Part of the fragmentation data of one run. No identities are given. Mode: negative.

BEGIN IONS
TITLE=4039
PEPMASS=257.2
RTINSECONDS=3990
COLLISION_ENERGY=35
241.1 66
239.3 69
237.1 4
229.2 4
221.1 6
213.1 100
211.2 5
197.2 11
195.1 7
93.0 5
74.9 5
END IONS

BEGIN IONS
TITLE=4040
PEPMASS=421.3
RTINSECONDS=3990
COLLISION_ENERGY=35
404.1 29
403.2 73
401.3 10
386.2 100
385.1 20
384.2 10
377.1 13
376.5 13
375.5 15
374.9 14
362.9 11
357.4 40
343.5 8
341.3 10
339.1 40
329.2 29
325.2 37
199.3 13
END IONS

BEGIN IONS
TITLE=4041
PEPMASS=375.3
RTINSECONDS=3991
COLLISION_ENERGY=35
373.1 5
358.0 3
357.2 100
346.4 7
343.3 7
339.4 32
331.0 14
329.2 32
325.4 5
321.3 5
313.5 9
299.1 3
248.9 4
245.2 3
203.3 7
END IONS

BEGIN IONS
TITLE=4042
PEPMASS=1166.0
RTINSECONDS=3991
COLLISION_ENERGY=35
1150.4 6
1147.5 29
1104.4 7
1005.9 100
985.2 8
905.8 7
END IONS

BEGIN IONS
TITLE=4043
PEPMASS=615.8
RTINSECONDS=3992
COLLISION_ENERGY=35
598.2 100
597.4 81
583.9 39
580.5 30
579.9 39
572.2 30
570.3 51
569.1 82
560.8 65
548.0 24
539.1 47
519.6 19
517.3 28
510.0 34
502.2 50
474.0 48
293.0 24
241.4 28
END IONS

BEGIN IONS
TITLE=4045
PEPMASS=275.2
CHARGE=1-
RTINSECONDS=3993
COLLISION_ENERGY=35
257.2 100
END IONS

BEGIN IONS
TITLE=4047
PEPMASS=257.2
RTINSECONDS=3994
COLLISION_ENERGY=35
241.2 73
239.2 79
229.2 7
221.1 11
213.2 100
211.2 9
197.2 16
129.1 4
74.8 6
END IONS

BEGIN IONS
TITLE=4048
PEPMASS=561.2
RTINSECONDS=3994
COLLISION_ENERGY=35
544.2 14
543.0 100
530.8 15
525.3 29
523.4 29
519.8 15
515.3 10
514.7 31
480.4 9
465.1 10
464.2 16
458.8 12
429.8 21
372.2 17
363.1 14
339.4 12
319.1 10
251.6 20
END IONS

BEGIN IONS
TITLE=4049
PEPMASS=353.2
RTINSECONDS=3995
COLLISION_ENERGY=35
337.3 11
336.2 4
335.3 100
316.0 4
309.1 6
307.2 3
291.2 5
273.5 3
259.3 6
END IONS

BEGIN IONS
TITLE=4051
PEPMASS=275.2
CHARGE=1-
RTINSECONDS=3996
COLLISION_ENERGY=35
257.2 100
END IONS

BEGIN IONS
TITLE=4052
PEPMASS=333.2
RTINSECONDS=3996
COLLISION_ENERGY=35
315.2 100
297.3 8
287.1 4
271.4 12
255.3 9
END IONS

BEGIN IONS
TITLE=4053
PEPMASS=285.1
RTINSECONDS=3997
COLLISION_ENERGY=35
269.3 6
268.1 10
267.1 100
241.2 50
239.1 6
223.0 11
213.4 6
197.1 4
END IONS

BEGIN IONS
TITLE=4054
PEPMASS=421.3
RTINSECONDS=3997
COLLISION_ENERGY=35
417.2 8
403.8 11
402.6 8
392.9 6
391.9 9
386.3 100
385.2 21
384.0 26
375.1 48
357.4 72
349.5 6
341.3 7
336.9 6
333.5 8
325.3 26
317.9 8
296.0 8
210.9 9
END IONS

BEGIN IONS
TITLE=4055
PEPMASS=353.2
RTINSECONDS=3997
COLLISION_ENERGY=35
337.2 15
336.0 5
335.3 100
325.3 5
317.1 5
309.3 7
307.0 4
291.0 3
277.1 3
259.2 5
END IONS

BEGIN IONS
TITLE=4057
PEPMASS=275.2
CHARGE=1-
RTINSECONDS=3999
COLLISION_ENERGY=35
257.3 100
END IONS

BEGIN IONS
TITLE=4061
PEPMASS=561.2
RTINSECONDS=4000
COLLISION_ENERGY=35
552.6 15
543.9 33
542.8 100
539.9 13
532.9 20
525.4 26
524.2 29
523.0 24
515.3 98
514.4 14
503.1 27
497.4 12
471.3 8
465.2 18
462.0 9
386.1 10
297.1 10
252.2 9
END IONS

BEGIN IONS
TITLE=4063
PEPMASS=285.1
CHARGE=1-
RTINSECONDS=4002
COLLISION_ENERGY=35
269.1 10
267.3 100
266.6 25
257.2 7
249.1 6
241.1 42
239.9 3
238.9 10
223.0 11
155.2 3
END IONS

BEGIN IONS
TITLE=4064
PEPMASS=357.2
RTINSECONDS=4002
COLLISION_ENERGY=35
341.3 10
339.2 100
323.3 9
315.3 3
313.2 6
311.0 3
299.2 3
297.1 6
END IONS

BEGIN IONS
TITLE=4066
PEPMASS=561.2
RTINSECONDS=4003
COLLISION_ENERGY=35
551.9 21
544.0 13
543.0 100
542.0 35
537.7 16
533.9 17
529.9 19
523.5 13
515.3 64
514.5 61
464.1 12
408.7 12
387.3 27
385.0 12
366.9 13
357.4 13
323.3 26
187.2 10
END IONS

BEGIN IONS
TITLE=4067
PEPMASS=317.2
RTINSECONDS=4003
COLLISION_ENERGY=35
299.2 100
END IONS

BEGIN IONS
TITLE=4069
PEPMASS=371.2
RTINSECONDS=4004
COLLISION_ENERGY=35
355.2 6
353.2 100
337.2 4
335.5 8
327.2 8
325.3 10
313.2 3
297.9 3
END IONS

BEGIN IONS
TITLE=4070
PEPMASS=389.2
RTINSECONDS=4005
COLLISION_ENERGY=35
374.6 8
373.0 15
372.0 16
371.1 100
357.4 5
353.3 25
352.4 7
345.2 19
343.2 42
329.4 8
309.3 5
303.3 9
292.9 21
275.1 12
261.1 7
227.1 10
191.2 8
162.7 6
END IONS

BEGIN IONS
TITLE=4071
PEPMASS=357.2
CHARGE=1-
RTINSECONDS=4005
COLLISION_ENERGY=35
341.2 11
339.2 100
323.3 5
321.4 5
313.1 5
311.0 8
END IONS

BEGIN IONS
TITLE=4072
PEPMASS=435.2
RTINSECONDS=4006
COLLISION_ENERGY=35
418.0 40
417.0 100
407.5 15
400.3 31
399.1 23
397.4 9
391.5 11
390.7 23
389.1 39
380.5 10
373.4 10
363.1 12
353.3 11
339.1 18
335.2 25
305.5 22
286.0 11
255.3 10
END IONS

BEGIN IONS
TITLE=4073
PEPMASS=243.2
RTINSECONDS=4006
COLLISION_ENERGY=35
225.9 6
225.1 19
199.1 6
197.3 3
183.1 5
181.1 100
END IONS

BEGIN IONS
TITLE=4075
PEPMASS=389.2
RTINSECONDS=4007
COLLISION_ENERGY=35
372.4 7
371.2 100
353.0 8
345.1 11
343.3 12
342.7 10
339.4 4
320.7 5
305.9 4
303.1 7
295.5 8
289.1 15
269.0 8
261.3 4
259.2 7
233.2 4
229.4 6
137.0 3
END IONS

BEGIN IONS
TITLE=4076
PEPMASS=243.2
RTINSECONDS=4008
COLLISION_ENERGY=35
225.9 9
225.2 22
199.2 8
181.1 100
END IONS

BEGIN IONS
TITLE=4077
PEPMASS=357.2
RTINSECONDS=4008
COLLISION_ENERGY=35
341.3 30
340.2 5
339.3 100
323.4 11
315.1 3
314.1 4
313.2 8
311.0 12
285.1 3
283.2 5
273.2 4
271.3 10
END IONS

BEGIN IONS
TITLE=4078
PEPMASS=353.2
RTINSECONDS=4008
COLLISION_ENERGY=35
337.3 14
336.1 5
335.2 100
309.1 6
307.0 3
285.2 3
259.4 7
241.2 4
END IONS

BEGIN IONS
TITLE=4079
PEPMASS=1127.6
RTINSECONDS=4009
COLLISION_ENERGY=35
1086.6 100
1080.7 10
1071.4 86
1065.1 60
1061.3 31
1054.8 44
865.5 24
END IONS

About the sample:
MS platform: LTQ-FT (Thermo Fisher Scientific)
Sample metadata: a blank or control run
Data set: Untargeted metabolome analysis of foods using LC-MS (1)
